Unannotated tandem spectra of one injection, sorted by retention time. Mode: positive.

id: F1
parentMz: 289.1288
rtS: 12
mz: [108.962, 126.972, 154.968, 162.994, 172.978, 178.955, 179.953, 180.951, 182.962, 184.961, 190.988, 191.992, 192.987, 200.973, 201.976, 202.972, 212.960, 214.954, 218.983, 219.985, 220.983, 222.942, 224.940, 240.954, 242.951, 248.980, 258.965, 276.973]
height: [180, 169, 172, 262, 247, 158, 131, 136, 480, 211, 203, 181, 164, 652, 133, 212, 181, 141, 1000, 339, 340, 279, 149, 207, 154, 207, 198, 144]

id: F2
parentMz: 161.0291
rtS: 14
mz: [67.005, 68.983, 83.049, 85.014, 86.015, 86.994, 96.988, 97.014, 101.009, 101.059, 103.024, 104.027, 105.003, 113.009, 114.009, 115.024, 116.024, 117.021, 121.035, 122.035, 123.010, 125.020, 131.019, 133.034, 134.037, 135.033, 151.044, 161.029]
height: [90, 218, 82, 864, 130, 198, 73, 147, 74, 93, 666, 74, 147, 125, 74, 565, 104, 71, 360, 71, 94, 80, 136, 1000, 197, 83, 193, 92]

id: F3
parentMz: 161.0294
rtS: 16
mz: [67.004, 68.983, 69.019, 70.065, 82.997, 83.048, 85.014, 86.014, 86.993, 87.015, 96.081, 96.989, 97.013, 101.007, 103.025, 105.004, 113.007, 114.091, 115.024, 121.035, 123.012, 125.019, 131.020, 133.035, 134.036, 135.032, 151.046, 153.041]
height: [138, 234, 95, 122, 86, 82, 1000, 128, 247, 81, 131, 135, 197, 78, 765, 274, 146, 104, 838, 268, 88, 131, 129, 882, 199, 99, 127, 108]

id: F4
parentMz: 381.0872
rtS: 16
mz: [115.024, 126.022, 133.035, 135.032, 145.035, 151.045, 157.034, 159.050, 161.030, 163.044, 173.030, 175.045, 176.046, 177.044, 189.060, 190.060, 191.040, 192.042, 193.057, 201.024, 203.038, 207.071, 209.052, 217.055, 219.034, 233.052, 261.046, 263.045]
height: [38, 21, 165, 27, 33, 53, 32, 61, 71, 21, 68, 1000, 147, 123, 155, 30, 158, 30, 49, 94, 23, 170, 34, 52, 52, 26, 142, 25]

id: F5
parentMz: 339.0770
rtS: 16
mz: [103.025, 115.023, 118.086, 126.021, 127.025, 129.003, 131.002, 133.035, 134.036, 135.031, 139.025, 143.019, 145.035, 147.013, 151.045, 153.041, 157.034, 159.050, 161.046, 163.045, 175.045, 176.046, 177.044, 203.040, 207.072, 208.073, 209.071, 219.035]
height: [14, 35, 14, 15, 46, 15, 15, 133, 27, 19, 19, 34, 70, 15, 50, 21, 27, 28, 18, 20, 1000, 123, 120, 16, 158, 24, 16, 26]

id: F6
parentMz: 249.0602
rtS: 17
mz: [68.998, 75.046, 84.045, 87.009, 100.076, 110.066, 110.097, 110.992, 115.003, 117.059, 126.017, 126.093, 128.069, 131.002, 138.094, 139.096, 142.087, 149.013, 150.094, 153.038, 161.043, 168.101, 171.028, 172.034, 175.024, 184.097, 196.096, 232.114]
height: [378, 42, 53, 40, 33, 46, 32, 37, 49, 44, 37, 48, 30, 127, 114, 41, 52, 77, 41, 35, 30, 51, 1000, 66, 43, 48, 62, 57]

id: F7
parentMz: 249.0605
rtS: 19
mz: [68.998, 70.002, 75.044, 84.044, 87.008, 110.096, 115.003, 115.040, 117.057, 138.091, 166.088, 171.029, 172.032, 173.034, 175.024, 184.098, 186.110]
height: [421, 19, 38, 20, 51, 18, 114, 11, 19, 42, 21, 1000, 49, 14, 31, 17, 11]

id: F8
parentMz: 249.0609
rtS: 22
mz: [68.998, 84.045, 84.083, 87.008, 95.013, 97.052, 103.043, 110.978, 115.003, 115.063, 118.084, 123.080, 127.037, 128.106, 129.016, 131.001, 133.034, 136.064, 137.046, 148.059, 148.077, 156.980, 161.047, 171.030, 172.034, 174.113, 184.133, 185.137]
height: [316, 109, 58, 69, 52, 125, 73, 59, 133, 187, 79, 56, 52, 107, 52, 134, 78, 55, 53, 53, 73, 121, 56, 1000, 110, 73, 188, 70]

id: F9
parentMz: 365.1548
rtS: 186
mz: [110.062, 125.036, 159.077, 167.066, 171.082, 175.117, 181.084, 189.040, 205.040, 207.104, 219.025, 237.112, 305.157, 306.160, 319.192, 339.223, 347.174, 363.163]
height: [33, 34, 30, 29, 31, 31, 43, 36, 31, 33, 36, 48, 477, 67, 36, 30, 32, 1000]

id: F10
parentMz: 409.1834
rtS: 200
mz: [123.084, 139.002, 155.119, 157.015, 163.072, 179.031, 189.030, 207.035, 209.078, 225.111, 227.125, 241.073, 251.089, 305.166, 349.182, 350.186, 407.145, 407.190]
height: [21, 18, 15, 23, 19, 23, 14, 15, 15, 15, 22, 18, 18, 26, 396, 55, 18, 1000]

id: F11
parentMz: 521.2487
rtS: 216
mz: [89.059, 111.042, 227.063, 237.112, 251.090, 251.125, 265.143, 267.120, 271.118, 277.113, 279.080, 295.115, 295.146, 297.160, 305.092, 306.094, 307.229, 309.104, 322.162, 323.110, 323.156, 335.187, 337.105, 351.181, 364.171, 382.185, 400.190, 425.189]
height: [288, 188, 192, 282, 241, 235, 178, 241, 511, 252, 450, 182, 180, 194, 221, 188, 182, 202, 622, 180, 278, 184, 270, 227, 458, 1000, 327, 200]

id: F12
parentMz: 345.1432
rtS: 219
mz: [70.065, 123.043, 124.075, 127.078, 141.059, 146.054, 151.112, 159.092, 163.073, 169.083, 175.031, 181.056, 189.042, 191.066, 204.063, 206.041, 207.050, 220.027, 225.056, 239.090, 253.090, 256.049, 343.168, 345.143]
height: [66, 54, 58, 57, 56, 66, 52, 67, 146, 69, 78, 76, 54, 55, 650, 63, 311, 81, 68, 62, 71, 77, 52, 1000]

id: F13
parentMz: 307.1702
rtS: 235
mz: [96.083, 97.064, 122.061, 123.041, 123.080, 124.076, 134.096, 136.076, 137.076, 138.092, 139.006, 145.098, 152.071, 157.018, 163.074, 164.071, 165.072, 167.107, 180.104, 182.082, 189.042, 205.078, 221.114, 247.089, 251.125, 305.164]
height: [56, 56, 42, 43, 72, 194, 38, 696, 60, 428, 36, 36, 98, 49, 52, 1000, 39, 50, 52, 42, 54, 39, 84, 36, 40, 95]

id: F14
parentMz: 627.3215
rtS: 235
mz: [86.098, 120.081, 123.041, 133.087, 180.106, 207.115, 235.131, 251.130, 265.108, 267.117, 269.140, 295.116, 307.152, 313.162, 323.147, 329.160, 341.163, 357.152, 385.183, 386.117, 541.010, 558.217, 569.315, 570.316, 624.035, 625.035, 627.321]
height: [10, 11, 10, 14, 15, 10, 10, 9, 12, 12, 10, 15, 14, 13, 16, 21, 22, 21, 12, 9, 9, 9, 49, 24, 106, 15, 1000]

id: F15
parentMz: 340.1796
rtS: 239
mz: [95.086, 100.992, 119.087, 123.079, 126.044, 163.029, 164.073, 165.075, 167.069, 179.109, 183.066, 189.050, 191.107, 195.061, 195.099, 195.119, 209.045, 209.079, 213.113, 227.059, 245.072, 263.094, 265.104, 281.101, 338.171]
height: [294, 268, 444, 454, 271, 396, 529, 604, 252, 265, 464, 291, 278, 281, 274, 301, 448, 1000, 281, 529, 549, 268, 278, 248, 265]

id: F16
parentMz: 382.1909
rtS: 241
mz: [72.081, 85.030, 89.061, 99.046, 117.070, 123.120, 124.079, 145.099, 156.139, 160.056, 173.079, 179.067, 180.102, 183.077, 183.151, 191.107, 192.113, 197.083, 207.053, 209.083, 223.096, 275.131, 303.141, 305.155, 331.174, 347.167, 380.206, 382.189]
height: [129, 120, 75, 128, 111, 85, 135, 201, 834, 70, 73, 102, 148, 79, 1000, 75, 75, 86, 84, 87, 153, 350, 71, 102, 89, 89, 286, 854]

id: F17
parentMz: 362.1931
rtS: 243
mz: [72.081, 87.047, 89.061, 99.043, 113.036, 123.043, 131.004, 133.088, 139.004, 148.079, 156.144, 163.027, 169.092, 173.077, 175.029, 177.110, 181.083, 183.150, 227.107, 233.069, 251.079, 277.095, 337.668, 359.190, 359.685, 360.191, 360.311, 362.192]
height: [97, 98, 107, 133, 65, 83, 69, 185, 63, 70, 124, 223, 92, 74, 87, 96, 79, 149, 73, 159, 86, 87, 67, 156, 255, 154, 76, 1000]

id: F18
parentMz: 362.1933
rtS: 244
mz: [97.066, 123.040, 123.080, 131.089, 132.988, 145.049, 157.021, 159.117, 190.179, 199.063, 265.194, 359.687, 360.312, 362.192]
height: [138, 104, 97, 94, 105, 96, 86, 91, 93, 97, 104, 138, 1000, 382]

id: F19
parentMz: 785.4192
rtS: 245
mz: [89.062, 133.087, 137.058, 189.044, 229.156, 431.200, 785.419]
height: [7, 6, 7, 6, 7, 6, 1000]

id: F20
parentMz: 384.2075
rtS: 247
mz: [89.061, 99.046, 111.042, 121.101, 133.087, 145.016, 177.113, 180.109, 189.047, 196.089, 207.057, 233.078, 234.075, 237.110, 251.081, 252.083, 258.139, 259.144, 260.129, 262.125, 277.098, 303.119, 359.685, 365.155, 381.195, 381.699, 382.197, 384.207]
height: [193, 33, 36, 43, 95, 30, 68, 36, 29, 34, 33, 38, 39, 47, 34, 34, 65, 44, 45, 29, 45, 30, 34, 30, 42, 223, 67, 1000]

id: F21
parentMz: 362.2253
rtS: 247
mz: [73.031, 80.055, 89.061, 95.087, 102.070, 105.037, 121.027, 124.079, 131.004, 133.086, 139.008, 139.066, 146.118, 163.034, 173.053, 173.089, 173.137, 177.113, 187.027, 229.076, 360.173]
height: [474, 244, 1000, 158, 334, 294, 156, 307, 162, 681, 280, 169, 140, 160, 158, 172, 174, 210, 140, 176, 136]

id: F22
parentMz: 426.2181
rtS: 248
mz: [89.063, 99.044, 105.034, 133.090, 155.073, 180.101, 205.093, 207.055, 209.081, 215.027, 223.095, 225.063, 233.076, 251.086, 277.099, 287.146, 305.157, 331.183, 347.176, 349.188, 375.200, 391.200, 393.214, 409.192, 423.210, 423.711, 424.233, 426.218]
height: [24, 34, 40, 27, 25, 31, 39, 21, 24, 22, 30, 22, 47, 42, 24, 23, 43, 26, 28, 65, 40, 49, 46, 22, 104, 78, 38, 1000]

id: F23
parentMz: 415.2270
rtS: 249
mz: [89.061, 99.045, 109.065, 111.046, 123.043, 129.058, 133.088, 137.059, 137.098, 189.046, 195.101, 197.013, 205.087, 209.079, 223.098, 233.080, 234.085, 251.092, 255.117, 261.132, 287.148, 303.141, 305.161, 347.173, 349.183, 375.202, 391.196, 393.209]
height: [176, 199, 81, 95, 69, 55, 168, 70, 56, 71, 61, 62, 59, 125, 80, 1000, 77, 65, 75, 72, 64, 57, 119, 78, 116, 83, 115, 92]

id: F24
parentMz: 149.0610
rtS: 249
mz: [77.040, 95.050, 96.053, 105.035, 106.038, 149.061]
height: [271, 100, 14, 1000, 75, 187]

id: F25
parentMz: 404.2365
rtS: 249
mz: [87.046, 89.061, 105.035, 133.087, 144.077, 145.021, 160.994, 163.031, 174.073, 177.115, 183.079, 189.045, 196.087, 207.058, 218.102, 221.142, 231.142, 233.077, 234.082, 251.080, 262.129, 267.052, 277.100, 303.115, 321.125, 365.159, 381.198, 381.702]
height: [118, 586, 124, 716, 271, 110, 117, 102, 89, 353, 83, 175, 165, 166, 211, 97, 83, 1000, 150, 184, 108, 84, 361, 107, 152, 105, 318, 146]

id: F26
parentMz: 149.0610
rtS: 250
mz: [77.040, 81.035, 95.051, 96.053, 105.035, 106.038, 149.061]
height: [394, 14, 123, 16, 1000, 85, 116]

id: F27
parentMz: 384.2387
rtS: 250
mz: [58.045, 73.030, 80.056, 87.045, 89.061, 90.063, 102.070, 105.034, 109.100, 111.075, 123.040, 124.081, 131.073, 133.087, 145.019, 149.059, 163.027, 177.113, 179.005, 181.087, 183.062, 195.108, 231.141, 233.066, 234.088, 259.131, 285.072, 382.195]
height: [60, 487, 103, 137, 1000, 77, 313, 38, 36, 66, 42, 165, 57, 549, 50, 53, 54, 319, 93, 63, 47, 46, 37, 40, 39, 49, 61, 96]

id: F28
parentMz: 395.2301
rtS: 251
mz: [86.099, 89.061, 97.102, 102.069, 105.036, 109.065, 111.075, 123.081, 124.081, 131.000, 131.070, 133.087, 139.008, 144.073, 177.115, 180.099, 197.015, 209.081, 215.025, 221.143, 225.065, 233.084, 237.112, 243.122, 251.124, 277.144, 287.142, 393.215]
height: [61, 1000, 101, 124, 83, 60, 64, 69, 105, 100, 68, 917, 85, 72, 336, 67, 72, 145, 97, 99, 61, 101, 85, 125, 91, 99, 68, 140]

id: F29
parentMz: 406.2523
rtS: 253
mz: [73.030, 80.056, 87.045, 89.061, 90.065, 102.069, 105.033, 111.044, 111.074, 115.076, 124.082, 131.073, 133.088, 134.091, 146.096, 155.101, 159.101, 177.113, 179.065, 180.103, 197.080, 221.139, 223.089, 233.079, 234.084, 237.111, 349.162, 403.709]
height: [268, 157, 80, 1000, 44, 277, 15, 17, 74, 36, 117, 20, 553, 44, 46, 28, 19, 131, 17, 16, 15, 24, 15, 69, 15, 14, 26, 21]

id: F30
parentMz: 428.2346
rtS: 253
mz: [89.061, 131.072, 133.087, 144.079, 161.067, 163.029, 166.091, 174.077, 177.114, 189.046, 196.087, 207.055, 218.101, 221.139, 233.073, 240.115, 251.082, 262.130, 277.101, 303.116, 321.125, 365.150, 403.211, 403.712, 425.226, 425.727, 426.225, 428.234]
height: [81, 9, 100, 32, 12, 13, 10, 11, 59, 15, 18, 19, 17, 21, 35, 19, 31, 12, 29, 9, 16, 11, 21, 12, 101, 116, 37, 1000]

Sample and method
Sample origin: Homo sapiens
Mass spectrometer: maXis
Extract: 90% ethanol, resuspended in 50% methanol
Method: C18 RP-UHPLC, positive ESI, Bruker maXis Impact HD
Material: feces (swab extract)
Study: feeding study
Keywords: human, fecal, swab wash test
Accession: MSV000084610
